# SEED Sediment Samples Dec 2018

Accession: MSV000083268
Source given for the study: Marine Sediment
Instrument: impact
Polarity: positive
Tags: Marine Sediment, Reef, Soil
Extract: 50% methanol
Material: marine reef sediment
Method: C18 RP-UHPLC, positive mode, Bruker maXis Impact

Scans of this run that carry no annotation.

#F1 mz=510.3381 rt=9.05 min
{"masses": [88.0737,184.8883,228.2312,256.2596,257.2600,274.2690,283.2595,284.2638,312.2961,510.3353],
 "heights": [0.031,0.040,0.062,1.000,0.184,0.129,0.889,0.141,0.040,0.214]}

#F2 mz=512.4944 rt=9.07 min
{"masses": [102.0894,184.8851,228.2299,256.2582,257.2640,274.2693,283.2587,284.2618,311.2900,512.4973],
 "heights": [0.056,0.041,0.077,1.000,0.177,0.137,0.841,0.205,0.056,0.773]}

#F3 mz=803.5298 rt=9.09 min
{"masses": [301.1364,413.2590,414.2627,415.2645],
 "heights": [0.103,1.000,0.272,0.040]}

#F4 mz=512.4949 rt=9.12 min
{"masses": [184.8842,228.2301,256.2591,257.2632,274.2698,283.2570,284.2611,311.2859,312.2971,512.4941],
 "heights": [0.042,0.123,1.000,0.203,0.111,0.949,0.188,0.131,0.031,0.943]}

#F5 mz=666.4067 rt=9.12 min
{"masses": [158.9626,190.9225,200.9476,226.9458,311.2856,497.3432,541.3644,663.4256,664.4280,666.4059],
 "heights": [0.119,0.096,0.303,0.136,0.150,0.091,0.087,0.289,0.531,1.000]}

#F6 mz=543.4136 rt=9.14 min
{"masses": [64.9784,158.9602,184.8882,200.9477,226.8693,226.9480,336.9195,540.5284,541.5370,543.4121],
 "heights": [0.063,0.049,0.046,0.567,0.042,0.043,0.052,0.044,0.044,1.000]}

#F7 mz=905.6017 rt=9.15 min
{"masses": [158.9612,200.9503,226.9477,362.9203,430.9030,877.5567,878.0488,901.5629,902.0584,905.5991],
 "heights": [0.037,0.027,0.059,0.035,0.019,0.068,0.052,0.032,0.022,1.000]}

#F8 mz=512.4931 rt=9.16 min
{"masses": [102.0888,228.2253,242.8403,256.2588,257.2628,274.2702,283.2573,284.2600,311.2893,512.4953],
 "heights": [0.094,0.114,0.068,1.000,0.193,0.073,0.952,0.264,0.131,0.782]}

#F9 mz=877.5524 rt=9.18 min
{"masses": [158.9588,200.9476,226.9465,307.2587,336.9219,728.4199,728.9355,812.0110,840.5261,877.5499],
 "heights": [0.039,0.087,0.078,0.058,0.083,0.094,0.054,0.042,0.036,1.000]}

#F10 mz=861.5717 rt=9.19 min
{"masses": [158.9592,200.9503,216.9174,226.9474,388.8393,796.4960,833.5193,858.0438,859.5229,861.5731],
 "heights": [0.025,0.019,0.015,0.070,0.027,0.017,0.049,0.016,0.019,1.000]}

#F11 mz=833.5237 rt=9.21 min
{"masses": [158.9589,200.9468,226.9471,430.9046,684.4092,684.9051,796.5050,797.0053,797.5043,833.5225],
 "heights": [0.057,0.051,0.194,0.040,0.054,0.052,0.067,0.077,0.050,1.000]}

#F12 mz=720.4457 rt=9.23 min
{"masses": [158.9593,174.9498,200.9460,226.9471,310.9214,378.9094,686.4404,687.4421,718.7706,720.4473],
 "heights": [0.083,0.056,0.092,0.071,0.128,0.066,0.053,0.055,0.376,1.000]}

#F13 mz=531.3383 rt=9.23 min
{"masses": [64.9768,90.9747,158.9608,184.8859,190.9199,200.9461,226.9466,283.2620,531.3387],
 "heights": [0.073,0.068,0.095,0.059,0.051,0.322,0.065,0.048,1.000]}

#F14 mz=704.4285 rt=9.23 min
{"masses": [158.9604,200.9454,226.9461,294.8612,294.9323,362.8457,362.9149,701.4434,702.4393,704.4257],
 "heights": [0.170,0.167,0.731,0.063,0.066,0.077,0.065,0.090,0.061,1.000]}

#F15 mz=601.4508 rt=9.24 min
{"masses": [64.9762,158.9589,190.9191,200.9468,216.9175,226.9413,598.3906,598.8926,599.3903,601.4525],
 "heights": [0.035,0.065,0.035,0.242,0.025,0.045,0.139,0.079,0.068,1.000]}

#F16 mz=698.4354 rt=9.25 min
{"masses": [90.9744,158.9598,226.9453,227.1947,664.4275,664.9385,674.7440,675.0778,675.4150,698.4353],
 "heights": [0.022,0.018,0.118,0.039,0.019,0.019,0.055,0.052,0.039,1.000]}

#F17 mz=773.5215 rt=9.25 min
{"masses": [158.9597,200.9467,226.9450,748.4501,748.7849,773.5207],
 "heights": [0.006,0.009,0.030,0.006,0.005,1.000]}

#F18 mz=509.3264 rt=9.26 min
{"masses": [184.8871,228.2256,256.2578,283.2548,284.2580,311.2878,509.3274],
 "heights": [0.153,0.113,0.874,1.000,0.102,0.117,0.534]}

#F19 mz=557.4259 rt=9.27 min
{"masses": [90.9726,158.9606,184.8869,216.9163,218.9121,226.9467,554.3616,554.8669,555.3625,557.4254],
 "heights": [0.044,0.184,0.066,0.148,0.048,0.189,0.196,0.120,0.065,1.000]}

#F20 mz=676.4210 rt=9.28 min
{"masses": [64.9767,158.9593,200.9482,226.9460,227.1956,336.9176,656.0685,656.7376,674.7431,676.4216],
 "heights": [0.011,0.010,0.141,0.015,0.051,0.034,0.017,0.011,0.105,1.000]}

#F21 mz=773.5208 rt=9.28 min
{"masses": [158.9602,174.9493,200.9471,226.9450,294.9327,362.9139,368.8760,430.9020,748.4442,773.5199],
 "heights": [0.056,0.032,0.091,0.371,0.042,0.064,0.033,0.033,0.039,1.000]}

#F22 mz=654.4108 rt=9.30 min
{"masses": [158.9606,200.9478,226.9453,227.1961,228.1993,654.4099],
 "heights": [0.006,0.006,0.006,0.036,0.009,1.000]}

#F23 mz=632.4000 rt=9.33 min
{"masses": [158.9614,226.9477,227.1964,228.1987,612.0477,612.3832,632.3998],
 "heights": [0.007,0.013,0.035,0.007,0.005,0.005,1.000]}

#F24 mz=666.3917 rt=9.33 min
{"masses": [158.9601,200.9498,226.9477,632.4006,632.9008,633.4016,633.9058,634.4073,663.4160,664.4293],
 "heights": [0.033,0.130,0.071,1.000,0.770,0.397,0.122,0.058,0.083,0.062]}

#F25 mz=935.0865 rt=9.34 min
{"masses": [158.9618,200.9491,226.9472,307.2579,388.8442,456.8331,524.8141,592.7997,932.6132,935.0881],
 "heights": [0.051,0.074,0.106,0.030,0.026,0.031,0.034,0.028,0.031,1.000]}

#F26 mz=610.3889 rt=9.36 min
{"masses": [200.9493,227.1967,228.2016,610.3882],
 "heights": [0.019,0.027,0.007,1.000]}

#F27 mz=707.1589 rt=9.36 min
{"masses": [200.9489,226.9480,227.9517,232.9090,610.3894,610.8892,660.0751,676.4272,676.9264,707.1585],
 "heights": [0.048,0.042,0.013,0.019,0.039,0.010,0.010,0.024,0.017,1.000]}

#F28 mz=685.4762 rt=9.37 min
{"masses": [200.9499,216.9187,218.9168,223.0606,226.9476,356.0657,660.0676,660.4032,683.4384,685.4765],
 "heights": [0.023,0.065,0.033,0.022,0.079,0.023,0.027,0.036,0.023,1.000]}

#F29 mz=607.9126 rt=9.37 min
{"masses": [158.9623,200.9490,226.9488,227.1966,228.2035,336.9203,510.3039,582.6963,583.0294,583.3643],
 "heights": [0.044,1.000,0.056,0.385,0.122,0.181,0.046,0.076,0.114,0.078]}

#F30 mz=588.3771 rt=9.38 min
{"masses": [227.1978,588.3768],
 "heights": [0.023,1.000]}

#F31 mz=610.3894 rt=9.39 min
{"masses": [158.9620,200.9490,226.9497,227.1990,336.9205,610.3895],
 "heights": [0.022,0.492,0.027,0.032,0.038,1.000]}

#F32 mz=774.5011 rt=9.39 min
{"masses": [158.9599,200.9502,226.9489,307.2548,310.9251,336.9240,625.3771,625.8810,626.3817,774.5008],
 "heights": [0.018,0.035,0.074,0.013,0.012,0.017,0.159,0.092,0.047,1.000]}

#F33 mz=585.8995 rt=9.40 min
{"masses": [184.8867,227.1976,228.2033,333.1815,377.2094,488.2897,582.3867,582.6907,583.0309],
 "heights": [0.071,1.000,0.135,0.032,0.035,0.080,0.037,0.040,0.032]}

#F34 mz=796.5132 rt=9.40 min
{"masses": [200.9484,226.9484,320.8585,388.8482,453.3111,647.3914,730.4760,730.9764,793.1622,796.5142],
 "heights": [0.047,0.077,0.048,0.038,0.032,0.033,0.031,0.036,0.027,1.000]}

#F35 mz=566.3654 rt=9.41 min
{"masses": [158.9621,226.9485,227.1981,566.3651],
 "heights": [0.005,0.009,0.014,1.000]}

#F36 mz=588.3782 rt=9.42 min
{"masses": [158.9607,190.9192,200.9498,216.9219,226.9469,227.1992,228.2061,248.8827,252.8736,588.3775],
 "heights": [0.005,0.007,0.014,0.006,0.006,0.023,0.005,0.005,0.014,1.000]}

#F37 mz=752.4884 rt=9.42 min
{"masses": [90.9754,158.9630,216.9214,226.9496,307.2558,566.3622,603.3684,603.8677,604.3706,752.4888],
 "heights": [0.020,0.018,0.044,0.057,0.024,0.020,0.127,0.102,0.028,1.000]}

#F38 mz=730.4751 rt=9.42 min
{"masses": [200.9495,226.9475,307.2603,320.8606,566.3693,581.3525,581.8531,582.3564,582.8542,730.4756],
 "heights": [0.011,0.011,0.012,0.018,0.013,0.179,0.136,0.042,0.018,1.000]}

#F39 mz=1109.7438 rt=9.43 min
{"masses": [158.9622,200.9523,226.9489,227.1994,1109.7427],
 "heights": [0.008,0.005,0.021,0.017,1.000]}

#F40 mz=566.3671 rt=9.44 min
{"masses": [90.9769,158.9625,226.9500,227.1990,566.3671],
 "heights": [0.007,0.019,0.021,0.020,1.000]}

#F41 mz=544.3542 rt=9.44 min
{"masses": [200.9497,227.1982,544.3537],
 "heights": [0.006,0.010,1.000]}

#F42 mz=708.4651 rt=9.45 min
{"masses": [158.9617,200.9508,226.9515,307.2613,336.9229,544.3545,559.3425,559.8438,560.3432,708.4645],
 "heights": [0.011,0.050,0.013,0.013,0.017,0.017,0.211,0.114,0.047,1.000]}

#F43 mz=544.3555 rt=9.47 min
{"masses": [200.9521,227.1985,544.3548],
 "heights": [0.007,0.009,1.000]}

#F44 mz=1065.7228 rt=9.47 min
{"masses": [226.9519,227.2005,1065.7219],
 "heights": [0.011,0.012,1.000]}

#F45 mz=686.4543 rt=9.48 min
{"masses": [216.9224,226.9485,307.2630,453.3142,497.3482,537.3273,537.8346,538.3384,541.3641,686.4535],
 "heights": [0.031,0.045,0.021,0.026,0.035,0.056,0.054,0.022,0.025,1.000]}

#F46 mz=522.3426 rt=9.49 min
{"masses": [158.9594,184.8891,227.1986,252.8741,522.3422],
 "heights": [0.006,0.013,0.014,0.011,1.000]}

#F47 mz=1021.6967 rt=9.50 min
{"masses": [227.1993,1021.6971],
 "heights": [0.008,1.000]}

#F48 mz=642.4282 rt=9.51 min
{"masses": [158.9641,200.9504,242.8458,283.2621,493.3041,493.8072,497.3433,640.4426,640.6246,642.4271],
 "heights": [0.037,0.168,0.046,0.060,0.159,0.096,0.049,0.286,0.038,1.000]}

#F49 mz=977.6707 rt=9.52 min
{"masses": [227.1985,977.6707],
 "heights": [0.006,1.000]}

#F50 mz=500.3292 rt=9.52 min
{"masses": [90.9768,92.9789,158.9626,184.8894,226.8818,226.9501,227.1996,252.8762,320.8650,500.3297],
 "heights": [0.118,0.012,0.247,0.088,0.012,0.203,0.037,0.064,0.013,1.000]}

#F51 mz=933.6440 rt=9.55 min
{"masses": [227.1996,933.6447],
 "heights": [0.007,1.000]}

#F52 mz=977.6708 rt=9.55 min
{"masses": [158.9636,200.9503,226.9491,227.1989,362.9239,933.6448,977.6717],
 "heights": [0.007,0.006,0.016,0.008,0.007,0.005,1.000]}

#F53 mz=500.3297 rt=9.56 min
{"masses": [90.9769,158.9630,184.8885,200.9505,226.9508,250.8789,252.8735,497.3741,498.3849,500.3255],
 "heights": [0.407,1.000,0.465,0.044,0.609,0.048,0.333,0.112,0.054,0.095]}

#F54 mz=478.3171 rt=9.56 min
{"masses": [80.9467,90.9760,158.9624,184.8862,216.9196,475.3219,478.3136],
 "heights": [0.120,0.118,0.143,0.175,0.188,0.195,1.000]}

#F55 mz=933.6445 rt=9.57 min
{"masses": [227.1982,933.6449],
 "heights": [0.007,1.000]}

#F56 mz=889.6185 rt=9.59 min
{"masses": [227.1997,889.6188],
 "heights": [0.006,1.000]}

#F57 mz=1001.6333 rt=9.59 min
{"masses": [158.9631,200.9526,226.9501,889.6163,933.6484,934.6426,997.7111,998.7155,999.7191,1001.6420],
 "heights": [0.089,0.063,0.208,0.133,0.423,0.183,0.705,1.000,0.312,0.091]}

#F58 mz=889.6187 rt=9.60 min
{"masses": [227.1996,889.6194],
 "heights": [0.005,1.000]}

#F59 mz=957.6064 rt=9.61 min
{"masses": [889.6189,890.6213,891.6238,892.6263,953.6852,954.6904,955.6926],
 "heights": [1.000,0.510,0.151,0.034,0.109,0.138,0.047]}

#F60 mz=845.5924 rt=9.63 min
{"masses": [845.5931,845.9831],
 "heights": [1.000,0.009]}

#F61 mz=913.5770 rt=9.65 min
{"masses": [845.5925,846.5958,847.5979,909.6608,910.6652],
 "heights": [1.000,0.489,0.134,0.035,0.045]}

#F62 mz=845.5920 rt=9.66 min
{"masses": [845.5925],
 "heights": [1.000]}

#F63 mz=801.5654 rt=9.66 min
{"masses": [801.5663],
 "heights": [1.000]}

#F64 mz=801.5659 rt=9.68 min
{"masses": [801.5668,801.9459,802.0428],
 "heights": [1.000,0.012,0.007]}

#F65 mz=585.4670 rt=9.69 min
{"masses": [158.9628,184.8879,200.9494,226.9498,242.8463,252.8730,310.8365,582.8917,583.3854,585.4664],
 "heights": [0.090,0.109,0.065,0.044,0.047,0.063,0.037,0.047,0.067,1.000]}

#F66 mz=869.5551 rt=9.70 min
{"masses": [158.9628,200.9525,226.9497,336.9278,801.5664,802.5685,803.5729,869.5641],
 "heights": [0.054,0.077,0.119,0.046,1.000,0.511,0.127,0.113]}

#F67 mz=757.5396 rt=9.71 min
{"masses": [757.5399],
 "heights": [1.000]}

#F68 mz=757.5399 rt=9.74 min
{"masses": [757.5400,757.9080],
 "heights": [1.000,0.006]}

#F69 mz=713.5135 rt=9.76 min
{"masses": [713.5140,713.8705],
 "heights": [1.000,0.005]}

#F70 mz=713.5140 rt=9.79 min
{"masses": [713.5139],
 "heights": [1.000]}

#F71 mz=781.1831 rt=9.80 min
{"masses": [158.9644,174.9506,200.9499,216.9187,226.9500,310.9294,378.9120,713.5176,779.5018,781.1842],
 "heights": [0.014,0.013,0.051,0.023,0.033,0.019,0.016,0.025,0.014,1.000]}

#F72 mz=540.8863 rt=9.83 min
{"masses": [200.9510,256.2619,257.2645,274.2723,283.2629,284.2941,285.2961,311.2948,312.2935,336.9242],
 "heights": [1.000,0.678,0.081,0.070,0.210,0.327,0.079,0.542,0.096,0.080]}

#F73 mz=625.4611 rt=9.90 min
{"masses": [158.9628,216.9206,226.9491,393.9694,477.9882,540.0016,558.0162,622.0250,623.0292,625.4608],
 "heights": [0.022,0.016,0.035,0.013,0.022,0.043,0.013,0.356,0.079,1.000]}

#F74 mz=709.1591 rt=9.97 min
{"masses": [158.9635,200.9515,216.9232,226.9505,242.9350,336.9211,368.8839,707.1647,707.4570,709.1612],
 "heights": [0.119,0.677,0.056,0.186,0.057,0.159,0.063,0.135,0.109,1.000]}

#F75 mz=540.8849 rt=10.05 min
{"masses": [64.9776,184.8889,200.9504,226.9496,256.2611,283.2625,284.2894,311.2919,312.2989,336.9240],
 "heights": [0.042,0.037,1.000,0.051,0.216,0.089,0.117,0.235,0.086,0.060]}

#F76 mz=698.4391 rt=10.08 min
{"masses": [90.9777,158.9623,200.9513,218.9200,226.9498,294.9378,362.9255,430.9064,695.5001,696.5053],
 "heights": [0.060,0.195,0.176,0.087,1.000,0.084,0.102,0.060,0.150,0.096]}

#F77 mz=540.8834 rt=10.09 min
{"masses": [64.9783,158.9618,200.9502,226.9493,256.2612,282.2747,283.2625,284.2940,311.2933,336.9239],
 "heights": [0.035,0.068,1.000,0.039,0.232,0.043,0.088,0.110,0.220,0.050]}

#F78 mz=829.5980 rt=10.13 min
{"masses": [90.9761,158.9626,216.9215,218.9199,226.9507,352.8933,354.8919,362.9231,420.8839,829.5914],
 "heights": [0.114,0.219,0.394,0.180,1.000,0.249,0.135,0.216,0.208,0.653]}

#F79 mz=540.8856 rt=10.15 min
{"masses": [158.9612,200.9501,201.9554,226.9497,256.2622,257.2670,283.2602,284.2905,311.2909,336.9267],
 "heights": [0.058,1.000,0.074,0.050,0.268,0.054,0.136,0.135,0.109,0.065]}

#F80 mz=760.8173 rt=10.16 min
{"masses": [158.9627,200.9497,216.9200,218.9187,226.9496,294.9362,352.8927,354.8923,362.9252,420.8768],
 "heights": [0.166,0.134,0.392,0.138,1.000,0.083,0.188,0.082,0.120,0.116]}

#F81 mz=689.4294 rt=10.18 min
{"masses": [90.9758,158.9621,200.9512,216.9214,218.9184,226.9500,352.8947,420.8871,686.4454,689.4373],
 "heights": [0.135,0.493,0.276,0.594,0.126,1.000,0.164,0.096,0.140,0.285]}

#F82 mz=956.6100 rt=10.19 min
{"masses": [158.9650,200.9516,216.9186,226.9502,352.8934,420.8808,446.8984,890.5593,891.0710,956.6092],
 "heights": [0.191,0.154,0.209,0.670,0.235,0.107,0.105,0.118,0.127,1.000]}

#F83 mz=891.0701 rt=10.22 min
{"masses": [158.9624,200.9517,216.9215,226.9502,294.9348,352.8977,362.9227,420.8847,859.5520,891.0717],
 "heights": [0.211,0.161,0.214,0.654,0.084,0.109,0.114,0.154,0.123,1.000]}

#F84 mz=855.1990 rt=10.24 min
{"masses": [158.9611,200.9502,216.9193,226.9506,310.9279,336.9228,378.9105,446.8943,824.5307,855.1999],
 "heights": [0.050,0.050,0.028,0.122,0.073,0.023,0.066,0.046,0.034,1.000]}

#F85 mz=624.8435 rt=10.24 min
{"masses": [158.9617,216.9201,226.9495,477.9846,540.0015,558.0100,622.0240,623.0248],
 "heights": [0.050,0.039,0.087,0.044,0.101,0.034,1.000,0.159]}

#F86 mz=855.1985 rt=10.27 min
{"masses": [158.9628,200.9516,216.9202,226.9484,242.9372,310.9249,378.9149,446.9036,853.5721,855.2003],
 "heights": [0.295,0.245,0.195,0.699,0.142,0.360,0.426,0.213,0.128,1.000]}

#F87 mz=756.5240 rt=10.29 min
{"masses": [90.9750,158.9626,200.9511,216.9201,218.9164,226.9497,336.9212,352.8930,420.8826,756.5225],
 "heights": [0.085,0.330,0.115,0.520,0.114,1.000,0.071,0.246,0.080,0.642]}

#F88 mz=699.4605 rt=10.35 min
{"masses": [90.9758,158.9617,174.9523,200.9507,216.9205,226.9494,294.9377,362.9242,430.9124,699.4659],
 "heights": [0.072,0.298,0.035,0.086,0.053,1.000,0.067,0.154,0.060,0.154]}

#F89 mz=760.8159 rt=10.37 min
{"masses": [158.9621,200.9500,216.9212,218.9185,226.9496,352.8955,362.9201,420.8809,757.0201,757.5251],
 "heights": [0.201,0.087,0.409,0.207,1.000,0.218,0.068,0.203,0.060,0.063]}

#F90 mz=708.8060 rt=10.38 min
{"masses": [158.9635,200.9499,216.9216,226.9499,332.7244,336.9249,368.8864,378.9118,705.4688,707.1638],
 "heights": [0.235,1.000,0.139,0.266,0.088,0.202,0.091,0.089,0.089,0.196]}

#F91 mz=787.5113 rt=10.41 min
{"masses": [158.9627,200.9533,216.9200,226.9484,310.9239,378.9092,784.1759,785.1782,785.5373,787.5092],
 "heights": [0.235,0.250,0.284,0.515,0.241,0.273,0.472,0.548,0.278,1.000]}

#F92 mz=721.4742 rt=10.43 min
{"masses": [158.9630,174.9492,200.9501,216.9216,226.9476,310.9292,581.3553,581.8517,582.3567,721.4727],
 "heights": [0.050,0.028,0.078,0.053,0.133,0.032,0.195,0.161,0.050,1.000]}

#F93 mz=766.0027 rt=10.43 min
{"masses": [90.9769,158.9632,200.9489,216.9216,218.9171,226.9504,354.8952,362.9250,430.9070,766.0030],
 "heights": [0.081,0.353,0.110,0.062,0.173,1.000,0.078,0.203,0.090,0.161]}

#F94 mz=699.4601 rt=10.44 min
{"masses": [90.9763,158.9623,200.9503,216.9200,226.9497,362.9243,559.3411,559.8450,560.3431,699.4604],
 "heights": [0.041,0.190,0.059,0.036,0.729,0.066,0.293,0.174,0.073,1.000]}

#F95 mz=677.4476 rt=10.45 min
{"masses": [90.9763,158.9617,200.9501,216.9196,226.9513,336.9237,537.3257,537.8293,538.3276,677.4471],
 "heights": [0.026,0.032,0.562,0.058,0.093,0.128,0.225,0.118,0.050,1.000]}

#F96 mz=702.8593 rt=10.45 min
{"masses": [158.9633,226.9497,362.9231,559.3450,559.8437,560.3439,699.4582,699.9635,700.4627,700.9642],
 "heights": [0.226,1.000,0.134,0.144,0.142,0.110,0.500,0.666,0.352,0.095]}

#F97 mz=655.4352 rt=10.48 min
{"masses": [90.9767,158.9630,200.9524,216.9212,226.9493,264.9238,515.3157,515.8188,516.3217,655.4335],
 "heights": [0.063,0.090,0.109,0.174,0.248,0.026,0.237,0.158,0.060,1.000]}

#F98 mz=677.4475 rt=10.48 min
{"masses": [90.9761,158.9630,200.9507,216.9219,226.9484,336.9245,404.9098,537.3263,537.8216,677.4458],
 "heights": [0.055,0.085,1.000,0.130,0.181,0.242,0.086,0.139,0.046,0.478]}

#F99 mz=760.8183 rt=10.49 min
{"masses": [90.9757,158.9619,200.9511,216.9209,218.9169,226.9495,352.8934,354.8929,362.9253,420.8823],
 "heights": [0.063,0.297,0.086,0.560,0.153,1.000,0.262,0.100,0.167,0.160]}

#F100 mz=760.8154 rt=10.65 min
{"masses": [158.9633,200.9509,216.9218,218.9176,226.9495,352.8950,354.8930,362.9230,420.8809,422.8803],
 "heights": [0.186,0.089,0.340,0.138,1.000,0.183,0.098,0.079,0.170,0.061]}
